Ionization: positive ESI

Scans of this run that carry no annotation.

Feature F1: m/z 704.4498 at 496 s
mz,intensity
133.0878,33
171.1375,96
199.1351,111
239.1622,51
283.2644,51
309.2799,368
310.2802,87
311.2931,61
325.2771,34
453.2552,39
693.9574,38
700.4716,51
700.9567,228
701.4607,341
701.9629,307
702.4620,257
702.5410,35
704.4533,999

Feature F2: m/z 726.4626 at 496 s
mz,intensity
87.0435,66
89.0613,66
133.0882,37
171.1389,152
172.1434,48
199.1328,60
283.2649,55
309.2791,306
310.2833,136
321.2407,47
323.2610,54
693.4586,46
722.4648,170
722.9722,280
723.4911,999
723.9737,469
724.5013,457
726.4615,996

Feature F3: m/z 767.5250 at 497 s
mz,intensity
135.1136,35
199.1323,80
275.1975,37
277.2137,39
303.2339,36
307.2602,38
309.2787,217
311.2932,85
323.2543,44
324.2621,32
747.5293,30
763.5227,54
763.9936,61
764.4789,205
764.9939,169
765.5488,642
765.9890,111
767.5240,999

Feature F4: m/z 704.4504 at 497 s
mz,intensity
111.1223,33
133.0820,55
171.1387,118
177.1089,33
199.1344,95
215.1093,36
251.1605,34
265.2507,38
283.2581,41
309.2786,402
310.2791,87
700.4581,68
700.9548,227
701.4611,370
701.9610,422
702.4669,328
702.9238,40
704.4519,999

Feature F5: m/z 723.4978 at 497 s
mz,intensity
81.0686,31
89.0604,54
133.0861,31
171.1381,35
189.1144,39
199.1337,50
283.2633,68
309.2811,205
310.2805,34
311.2916,64
719.9279,42
720.0004,36
720.4566,176
720.5716,33
720.9609,121
721.5246,790
721.9612,126
723.5003,999

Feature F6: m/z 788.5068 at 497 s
mz,intensity
89.0581,45
133.0847,58
184.0709,37
199.1320,53
283.2652,52
309.2801,219
310.2785,59
311.2928,48
323.2568,53
606.5363,35
624.5653,37
784.5505,56
785.0189,47
785.5380,379
786.0150,129
786.5341,293
786.9952,166
788.5059,999

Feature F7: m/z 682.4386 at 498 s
mz,intensity
133.0885,41
171.1377,136
172.1427,31
199.1329,24
221.1423,24
283.2600,43
297.2383,23
309.2791,265
310.2854,30
671.4438,28
671.9373,23
678.4499,34
678.9423,102
679.4641,450
679.9433,149
680.1108,24
680.4629,256
682.4370,999

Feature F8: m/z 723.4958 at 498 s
mz,intensity
89.0600,70
133.0858,39
161.1305,32
165.1309,53
171.0695,31
171.1357,91
283.2584,70
307.2607,41
309.2779,200
311.2861,43
312.3091,32
694.4737,32
719.4626,45
720.4590,66
720.9509,121
721.5217,861
721.9652,123
723.4979,999

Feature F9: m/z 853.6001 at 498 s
mz,intensity
277.2238,33
283.2639,40
309.2781,118
310.2793,41
311.2908,36
321.2439,76
323.2573,38
766.4938,46
849.5410,68
849.5815,63
850.0340,71
850.5502,112
850.6375,45
851.0492,62
851.5569,156
851.8590,33
852.0521,113
853.5995,999

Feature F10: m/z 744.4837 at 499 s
mz,intensity
89.0623,47
133.0861,54
189.0955,44
199.1288,47
239.1671,56
277.2185,101
307.2619,70
309.2776,365
310.2809,93
311.2941,62
321.2489,51
617.4214,44
741.5137,491
741.9822,100
742.4673,182
742.5131,263
742.9698,189
744.4836,999

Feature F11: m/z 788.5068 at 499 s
mz,intensity
123.1179,45
133.0872,49
149.1306,54
184.0743,48
199.1336,94
283.2629,49
293.2106,42
309.2811,260
311.2980,48
321.2419,49
784.5010,102
784.5988,40
784.9955,73
785.5293,239
785.6057,53
786.0216,140
786.5326,323
788.5072,999

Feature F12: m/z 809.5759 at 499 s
mz,intensity
199.1344,92
293.2124,42
307.2628,41
309.2788,193
311.2903,47
321.2376,33
337.2342,41
419.2209,44
713.4984,29
805.4982,80
806.0427,67
806.5065,75
806.5698,51
807.0207,68
807.5211,166
807.5599,140
808.0150,93
809.5727,999

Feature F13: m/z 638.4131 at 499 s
mz,intensity
89.0607,96
161.1289,56
168.1174,60
171.1374,474
265.2504,63
295.2240,53
309.2803,350
310.2769,57
325.2725,69
405.7057,53
423.3714,72
615.9331,52
634.9149,57
635.4426,267
635.9311,182
636.4201,100
636.4620,138
638.4122,999

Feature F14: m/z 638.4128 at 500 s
mz,intensity
89.0602,51
123.0780,28
133.0746,55
171.1366,139
177.1081,44
199.1340,48
283.2660,35
303.2079,29
308.2741,29
309.2781,248
310.2827,80
423.3833,35
634.8947,29
635.4526,134
635.4752,159
635.9229,79
636.4450,122
638.4111,999

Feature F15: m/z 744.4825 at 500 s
mz,intensity
89.0576,52
133.0849,40
177.1150,39
199.1308,61
283.2584,87
309.2772,178
310.2745,41
311.2942,47
321.2479,41
322.2408,39
725.9974,35
740.9750,40
741.5107,210
741.9799,60
742.4749,123
742.5051,118
742.9661,63
744.4789,999

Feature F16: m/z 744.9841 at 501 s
mz,intensity
89.0626,55
133.0886,75
177.1164,45
199.1284,103
215.1305,47
277.2135,55
283.2644,136
293.2103,57
307.2638,50
309.2787,289
323.2634,60
421.3473,56
741.5181,272
742.0116,51
742.4658,221
742.9683,158
743.4700,280
744.9820,999

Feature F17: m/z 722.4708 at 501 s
mz,intensity
89.0588,46
177.1129,34
199.1322,66
200.1338,61
307.2620,57
309.2781,229
310.2826,39
311.2898,35
321.2431,55
331.1700,35
718.9412,45
718.9784,41
719.4855,75
719.9527,41
719.9890,55
720.4745,127
720.9503,118
722.4661,999

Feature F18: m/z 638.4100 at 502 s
mz,intensity
89.0604,75
131.0753,28
157.1224,30
171.1356,95
177.1102,32
239.1666,49
309.2780,139
310.2811,69
324.6901,27
621.4830,25
634.8991,41
635.4483,328
635.5236,46
635.6653,27
635.9234,57
636.4072,96
636.4541,173
638.4109,999

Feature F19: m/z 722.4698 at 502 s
mz,intensity
127.1042,28
133.0879,30
177.1112,54
199.1333,43
215.0880,31
283.2603,56
307.2612,77
309.2766,230
310.2812,38
321.2448,44
375.1855,27
595.3772,33
719.4599,74
719.5206,51
719.9949,54
720.4617,112
720.9519,104
722.4663,999

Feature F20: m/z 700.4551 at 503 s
mz,intensity
89.0601,71
93.0716,32
133.0893,28
171.1006,32
199.1348,36
309.2800,99
310.2803,43
321.2458,43
337.3032,28
573.4039,33
574.4069,31
681.4897,30
697.4817,138
697.9641,57
698.4380,128
698.5333,38
698.9368,59
700.4559,999

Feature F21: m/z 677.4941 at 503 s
mz,intensity
133.0907,13
135.1199,19
171.1323,17
184.0721,13
215.0907,24
239.1640,22
305.2459,17
309.2828,105
310.2796,20
321.2435,17
509.3915,22
673.9367,17
674.4435,40
674.9330,23
675.4290,26
675.4763,39
675.9409,24
677.4955,999

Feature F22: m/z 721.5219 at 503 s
mz,intensity
89.0635,25
199.1352,50
239.1609,20
283.2534,17
309.2772,104
310.2862,18
321.2401,24
335.2511,19
337.2397,20
339.3234,20
677.4193,23
717.9254,24
717.9679,23
718.4602,51
718.9884,17
719.4796,45
719.9745,58
721.5234,999

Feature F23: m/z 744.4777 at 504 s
mz,intensity
89.0577,73
133.0860,64
199.1336,41
215.1255,49
283.2574,41
294.2187,47
305.2435,38
309.2757,206
310.2841,46
323.2636,41
337.2295,43
740.9783,43
741.4764,102
741.5483,78
741.9875,131
742.4607,157
742.5592,48
744.4803,999

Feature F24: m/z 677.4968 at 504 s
mz,intensity
165.1270,15
188.0676,15
199.1328,36
227.1373,19
239.1551,24
283.2620,19
287.1442,18
309.2820,63
310.2823,22
399.2372,13
425.2587,13
658.9429,13
674.4272,28
674.9307,39
675.3787,17
675.4370,39
675.4922,27
677.4948,999

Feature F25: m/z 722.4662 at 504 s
mz,intensity
133.0864,95
135.1146,58
155.0661,58
275.2011,47
287.1421,50
293.2191,52
303.1392,52
307.2579,50
309.2780,291
310.2828,45
331.1849,46
347.1683,57
703.4807,65
719.4618,113
719.9883,51
720.4559,108
720.5117,87
722.4731,999

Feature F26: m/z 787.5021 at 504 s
mz,intensity
89.0607,81
133.0860,84
199.1285,91
260.2365,261
278.2485,115
293.2044,105
309.2785,288
310.2826,117
311.2962,79
570.5237,136
588.5340,395
589.5343,115
750.5836,214
751.5948,153
783.5393,135
784.4967,128
785.5107,203
787.4983,999

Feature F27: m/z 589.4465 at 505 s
mz,intensity
81.0699,18
97.0991,16
111.0462,18
171.1392,21
188.0622,25
204.1541,19
209.1885,17
273.7035,18
339.3367,25
427.3630,20
569.4336,16
569.8543,17
586.0593,18
586.4321,19
586.9243,16
587.3846,42
587.7234,17
589.4441,999

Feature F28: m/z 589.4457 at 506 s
mz,intensity
121.1022,19
125.0588,17
133.0847,18
188.1026,16
215.1239,21
239.1611,16
298.2715,20
309.2786,45
311.2940,32
326.2343,18
371.2745,21
387.2210,20
411.3614,24
515.3957,16
585.9072,23
586.3641,20
587.4083,20
589.4436,999

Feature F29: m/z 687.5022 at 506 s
mz,intensity
90.0663,38
133.0837,34
149.1349,32
199.1304,68
239.1629,55
309.2775,122
310.2822,41
311.2976,55
325.2698,34
679.4423,36
684.4426,71
684.9233,49
684.9745,54
685.4565,72
685.5204,111
685.9369,33
685.9620,44
687.5013,999

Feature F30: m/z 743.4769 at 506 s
mz,intensity
139.1111,61
221.1414,58
283.2619,53
293.2100,77
309.2760,271
311.2924,55
337.2401,99
739.4885,78
739.5597,80
739.9723,150
740.4739,122
740.5283,64
740.5662,77
740.9541,62
740.9968,67
741.4661,127
741.5264,100
743.4733,999

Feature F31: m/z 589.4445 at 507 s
mz,intensity
127.0399,32
178.1316,24
241.2143,26
283.2644,17
309.2790,39
310.3165,27
311.2912,27
407.2252,25
427.8283,18
446.3510,17
575.4957,18
586.3586,25
586.9014,23
587.0690,18
587.3574,51
587.4338,25
587.8723,17
589.4441,999

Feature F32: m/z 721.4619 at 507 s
mz,intensity
81.0678,52
89.0621,55
193.1626,61
199.1454,63
283.2612,76
284.2655,54
293.2162,80
305.2458,77
307.2612,66
309.2784,247
310.2816,88
311.2884,82
337.2316,160
639.4542,69
717.4614,53
718.4738,174
719.4852,149
721.4647,999

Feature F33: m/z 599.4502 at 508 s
mz,intensity
89.0621,22
173.1165,32
181.0960,24
183.1358,23
191.1767,22
243.2085,22
260.2371,28
309.2784,63
311.2808,28
423.3570,23
542.4988,26
560.5004,76
561.4901,25
596.4222,29
596.5320,32
597.3915,43
597.4393,102
599.4496,999

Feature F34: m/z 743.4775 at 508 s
mz,intensity
133.0813,83
277.2217,49
283.2674,53
293.2082,50
309.2782,202
310.2820,129
311.2826,44
337.2335,83
739.4870,82
739.5526,46
739.9750,75
740.4684,129
740.5131,87
740.9891,83
741.4717,105
741.5143,89
741.9746,59
743.4728,999

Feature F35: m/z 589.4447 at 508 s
mz,intensity
149.1364,26
171.1430,22
173.1145,17
177.1145,21
263.0938,19
289.1727,20
309.2745,28
310.3022,23
315.2296,19
428.3794,21
503.1104,22
578.4127,19
586.0449,18
586.4536,40
587.3802,36
587.4194,24
587.8680,24
589.4440,999

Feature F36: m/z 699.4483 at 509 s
mz,intensity
133.0833,95
177.1124,85
199.1396,115
262.2541,78
309.2780,287
310.2816,134
311.2928,91
321.2365,88
519.4857,89
695.4957,81
695.9432,179
696.4600,158
696.5015,108
696.8061,95
696.9708,111
697.4316,215
697.4751,170
699.4460,999

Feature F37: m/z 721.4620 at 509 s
mz,intensity
95.0835,56
121.0469,35
133.0896,35
171.1003,38
277.2134,52
283.2724,40
293.2057,61
309.2792,311
310.2818,68
321.2418,57
337.2405,107
513.3340,55
717.4644,85
717.9736,57
718.4584,87
718.9798,82
719.4819,172
721.4628,999

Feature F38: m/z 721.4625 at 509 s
mz,intensity
133.0858,81
199.1308,71
293.2112,90
307.2625,52
309.2803,326
310.2758,53
311.2917,104
321.2397,68
337.2325,75
338.2363,51
717.4689,88
717.9615,51
718.4508,158
718.9598,167
719.0089,67
719.4128,48
719.5018,103
721.4619,999

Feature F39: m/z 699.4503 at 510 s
mz,intensity
239.1638,64
262.2500,122
283.2648,58
284.2662,61
293.2137,96
309.2787,247
310.2877,144
337.2389,130
417.2791,89
681.5412,55
695.9389,155
696.4499,170
696.5372,61
696.9563,153
697.4278,153
697.4719,125
697.5698,59
699.4440,999

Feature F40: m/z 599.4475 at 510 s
mz,intensity
89.0592,57
121.0846,48
177.1196,31
179.1387,54
181.1240,31
186.1234,34
281.1158,32
283.2581,41
399.2466,33
420.3420,31
561.4987,34
578.5072,36
588.7004,34
596.3989,48
596.9125,48
597.3242,39
597.4305,92
599.4478,999

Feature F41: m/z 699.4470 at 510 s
mz,intensity
177.1134,77
199.1310,67
262.2519,56
283.2615,66
293.2139,75
309.2760,340
310.2805,96
311.2976,89
337.2374,63
518.4888,81
695.4622,55
695.9518,78
696.4539,99
696.5358,90
696.9608,145
697.4296,279
697.4836,162
699.4457,999

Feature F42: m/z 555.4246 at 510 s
mz,intensity
97.0973,28
135.1151,24
177.1134,42
210.0933,23
221.1352,23
283.2789,24
383.2179,23
384.3509,32
410.3660,23
411.3451,27
440.3423,25
519.4484,23
520.3405,30
552.3980,33
552.6367,30
553.4067,40
553.5166,26
555.4263,999

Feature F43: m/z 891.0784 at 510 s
mz,intensity
109.1004,80
199.1335,112
215.1250,178
283.2608,110
305.2461,159
307.2657,116
309.2770,400
321.2419,103
870.5744,76
886.5875,99
887.0551,180
887.5698,369
887.6703,94
888.0642,224
888.5783,264
889.0877,246
889.5729,264
891.0729,999

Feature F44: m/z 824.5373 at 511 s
mz,intensity
133.0875,124
147.1169,86
189.1638,94
283.2619,215
309.2754,528
310.2884,139
311.2945,104
323.2708,90
820.5245,106
820.5836,88
821.0220,227
821.5266,330
821.5936,205
822.5091,195
822.5495,210
822.6097,158
823.0291,366
824.5375,999

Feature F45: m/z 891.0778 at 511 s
mz,intensity
133.0858,124
177.1112,63
199.1331,84
305.2430,70
309.2805,392
310.2812,87
311.2908,93
444.3098,68
825.2877,65
886.5726,72
887.0220,72
887.0712,107
887.5849,296
887.6432,82
888.0772,148
888.5684,280
889.0719,166
891.0742,999

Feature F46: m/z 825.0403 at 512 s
mz,intensity
175.1282,73
199.1306,80
228.1707,64
283.2597,69
305.2443,55
307.2625,87
309.2782,375
310.2825,107
821.0241,121
821.0967,62
821.5340,144
821.6027,101
822.0134,79
822.5301,228
823.0270,126
823.0614,99
823.5294,354
825.0349,999

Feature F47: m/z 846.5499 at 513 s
mz,intensity
81.0685,38
89.0609,85
215.1276,41
307.2654,93
309.2787,248
310.2824,78
311.2836,40
321.2353,38
842.5354,74
843.0240,60
843.0788,39
843.1992,40
843.5591,124
844.0422,80
844.5388,233
844.6374,48
845.0438,74
846.5482,999

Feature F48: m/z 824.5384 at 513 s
mz,intensity
171.1366,34
199.1309,64
283.2608,53
305.2520,88
307.2624,65
309.2785,380
310.2779,54
311.3000,54
349.2346,35
744.4863,34
804.5496,35
805.0287,44
820.5396,93
821.0174,57
821.5290,114
822.0261,127
822.5601,185
824.5389,999

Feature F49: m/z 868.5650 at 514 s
mz,intensity
97.1008,52
133.0887,62
133.1042,60
283.2621,74
305.2496,114
309.2792,354
310.2844,63
321.2417,72
780.5084,52
789.0005,54
864.5390,113
864.6309,67
865.0734,151
865.5638,146
866.0732,99
866.5625,277
866.5798,290
868.5617,999

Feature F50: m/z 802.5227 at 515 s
mz,intensity
135.1176,30
265.2544,32
283.2686,72
305.2475,63
307.2634,68
309.2772,223
310.2802,66
311.2878,32
325.2680,28
798.5029,73
798.5710,42
799.0078,59
799.5222,93
799.5943,49
800.0273,90
800.5054,136
800.5540,59
802.5217,999

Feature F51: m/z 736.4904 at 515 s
mz,intensity
133.0853,59
178.1318,59
283.2619,93
305.2458,65
307.2610,134
308.2656,60
309.2813,252
310.2882,54
325.2675,69
718.5223,53
732.9971,98
733.4777,137
733.5498,80
733.9637,79
734.4713,318
734.5456,82
734.9781,215
736.4797,999

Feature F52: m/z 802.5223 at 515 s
mz,intensity
261.2242,31
283.2600,22
305.2483,49
307.2604,36
309.2782,180
310.2795,44
311.2876,30
321.2407,24
323.2641,21
783.0270,25
783.5213,21
798.5164,54
799.0204,24
799.5167,100
800.0290,60
800.5430,93
801.0172,70
802.5210,999

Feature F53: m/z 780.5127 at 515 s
mz,intensity
117.0922,32
133.0847,60
221.1372,32
305.2467,118
307.2643,112
309.2799,224
310.2812,62
311.3018,31
776.4990,62
776.5807,62
776.9981,61
777.4994,60
777.5668,51
778.0283,86
778.5034,116
778.5929,31
778.9960,73
780.5088,999

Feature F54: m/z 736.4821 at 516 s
mz,intensity
87.0434,58
133.0873,103
203.1770,74
261.2200,82
265.2567,60
283.2654,57
305.2414,80
307.2619,189
309.2811,300
310.2867,74
311.2932,132
325.2720,83
732.4814,103
733.4953,96
734.1078,57
734.4728,272
734.9725,205
736.4836,999

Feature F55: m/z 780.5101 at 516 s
mz,intensity
81.0719,24
117.0900,20
133.0865,36
261.2289,28
283.2602,30
305.2489,70
307.2620,52
309.2756,129
323.2520,28
597.3735,27
776.5062,41
776.5725,24
777.0017,70
777.5036,54
777.9977,89
778.5114,81
779.0053,55
780.5107,999

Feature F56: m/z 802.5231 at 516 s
mz,intensity
109.1019,26
133.0874,24
199.1342,24
277.2140,26
305.2450,73
307.2674,31
309.2787,198
311.2998,27
321.2439,43
783.0297,33
798.5405,40
798.8732,33
799.0228,55
799.5379,29
799.5720,45
800.0168,48
800.5267,96
802.5237,999

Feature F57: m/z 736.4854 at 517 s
mz,intensity
125.0953,68
283.2624,76
305.2475,66
307.2584,75
308.2639,57
309.2772,279
310.2844,77
311.2928,80
312.2705,43
717.4781,49
732.9736,62
733.4467,51
733.5096,178
733.9884,91
734.4711,272
734.5580,60
734.9593,83
736.4824,999

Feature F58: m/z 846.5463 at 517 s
mz,intensity
133.0836,44
199.1300,68
305.2455,81
309.2805,261
310.2838,65
323.2580,45
758.5003,60
758.9999,47
765.4890,47
842.5671,43
843.0397,57
843.5264,133
843.6110,116
844.0294,111
844.0669,113
844.5587,175
844.6223,52
846.5460,999

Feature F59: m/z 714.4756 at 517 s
mz,intensity
81.0720,81
127.1136,53
133.0859,63
283.2626,149
305.2458,92
306.2800,50
307.2708,68
309.2780,224
310.2823,59
321.2385,59
694.4753,61
710.9609,81
711.4758,137
711.5334,130
711.9940,63
712.4553,197
712.9627,223
714.4675,999

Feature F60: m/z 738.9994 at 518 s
mz,intensity
89.0577,22
133.0880,36
186.1386,22
261.2195,33
265.1831,23
283.2642,73
305.2469,55
307.2645,40
308.2680,23
309.2787,139
310.2874,31
311.2915,34
735.4760,116
735.5356,80
735.9830,88
736.4818,999
736.9850,803
737.4873,386

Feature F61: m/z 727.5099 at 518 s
mz,intensity
89.0565,189
95.0862,114
121.0990,161
133.0865,189
145.0980,114
171.1416,153
283.2629,237
305.2469,233
307.2576,198
309.2785,753
310.2881,120
311.2936,260
723.4738,329
723.9772,586
724.4799,975
724.9868,827
725.5165,999
726.0075,138

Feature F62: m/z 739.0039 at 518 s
mz,intensity
133.0883,37
163.1490,22
261.2196,23
283.2625,49
285.2791,22
305.2496,67
306.2462,39
307.2681,35
309.2793,171
310.2841,28
311.2953,62
735.4739,93
735.5350,66
735.9820,145
736.4841,999
736.9837,899
737.4884,567
738.9933,50

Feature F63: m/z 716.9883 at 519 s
mz,intensity
89.0573,43
243.2104,45
261.2174,28
283.2656,51
291.2691,30
305.2525,29
309.2770,165
310.2863,62
311.2946,47
713.4599,115
713.5278,31
713.5568,32
713.9628,140
714.4676,999
714.5762,32
714.9736,817
715.0693,28
715.4759,480

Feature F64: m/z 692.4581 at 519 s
mz,intensity
155.1037,49
237.1827,55
283.2625,182
305.2572,49
307.2614,57
309.2794,270
310.2848,117
325.2836,57
493.2887,53
666.4429,48
672.4648,69
689.4501,92
689.9526,79
690.1042,82
690.4550,98
690.5649,49
690.9548,116
692.4557,999

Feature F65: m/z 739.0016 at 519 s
mz,intensity
89.0623,23
133.0876,25
283.2630,41
305.2466,51
309.2784,163
310.2797,36
735.4828,65
735.9766,131
736.4815,999
736.8001,20
736.9847,844
737.4894,517

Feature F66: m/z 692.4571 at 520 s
mz,intensity
127.1114,53
177.1111,49
199.1740,52
261.2231,59
263.2395,61
265.2549,52
279.2142,50
283.2643,121
305.2456,103
307.2636,129
309.2789,283
310.2819,77
311.2964,68
321.2417,55
689.4637,59
690.4409,200
690.9536,106
692.4574,999

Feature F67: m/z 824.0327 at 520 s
mz,intensity
89.0593,97
215.1315,87
283.2612,83
305.2521,91
307.2647,136
309.2787,515
310.2768,81
321.2421,129
323.2601,87
736.4941,138
819.5992,86
820.0204,88
820.6038,122
821.0274,128
821.5502,157
821.6127,100
822.0399,159
824.0286,999

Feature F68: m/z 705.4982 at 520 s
mz,intensity
81.0728,133
133.0889,201
239.1581,151
261.2193,256
283.2639,267
284.1784,144
305.2451,527
307.2722,144
309.2793,999
310.2823,282
311.2888,269
701.4631,356
701.5226,171
701.9666,680
702.4626,962
702.9702,682
703.4765,335
703.9619,205

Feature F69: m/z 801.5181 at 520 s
mz,intensity
79.0519,69
89.0626,118
177.1100,75
283.2696,115
305.2501,114
307.2681,100
309.2793,461
310.2828,224
311.2884,93
323.2559,80
797.5154,149
797.5756,109
798.0016,86
798.4746,110
798.5391,259
799.0242,149
799.5217,181
801.5151,999

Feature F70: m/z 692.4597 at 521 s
mz,intensity
97.1024,37
108.0864,36
123.1161,37
261.2146,42
283.2644,58
305.2496,55
307.2633,137
309.2783,256
311.2925,65
672.4692,40
672.9648,40
673.4717,46
688.9625,34
689.4435,40
689.9642,40
690.4485,108
690.9424,107
692.4567,999

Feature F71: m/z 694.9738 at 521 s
mz,intensity
81.0711,42
91.0556,31
141.0931,24
261.2247,36
283.2644,70
284.2725,27
305.2505,67
307.2592,47
309.2776,199
310.2815,57
311.2994,57
691.4615,56
691.5073,81
691.9675,107
692.4553,999
692.9570,777
693.1003,28
693.4641,424

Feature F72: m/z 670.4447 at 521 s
mz,intensity
89.0568,93
133.1004,95
249.2390,127
265.2527,95
277.2148,91
283.2606,189
305.2451,224
309.2780,640
310.2853,91
311.2956,239
352.3214,131
409.9260,110
650.4451,106
667.4688,149
667.5040,170
667.9388,199
668.4387,270
670.4427,999

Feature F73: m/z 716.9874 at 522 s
mz,intensity
89.0600,23
135.1144,21
137.1333,22
199.1661,28
261.2200,37
283.2629,37
305.2483,65
307.2614,24
309.2765,148
310.2844,36
311.2939,44
713.4672,86
713.9645,113
714.4712,999
714.5504,30
714.9705,857
715.4737,400

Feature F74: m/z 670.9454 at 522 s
mz,intensity
135.1197,88
149.1330,104
243.2036,121
283.2618,151
284.2686,90
305.2470,94
307.2571,115
309.2773,615
311.2932,169
321.2527,115
664.4429,72
667.5072,231
667.9325,92
668.4418,229
668.4998,159
668.9460,94
669.4366,358
670.9451,999
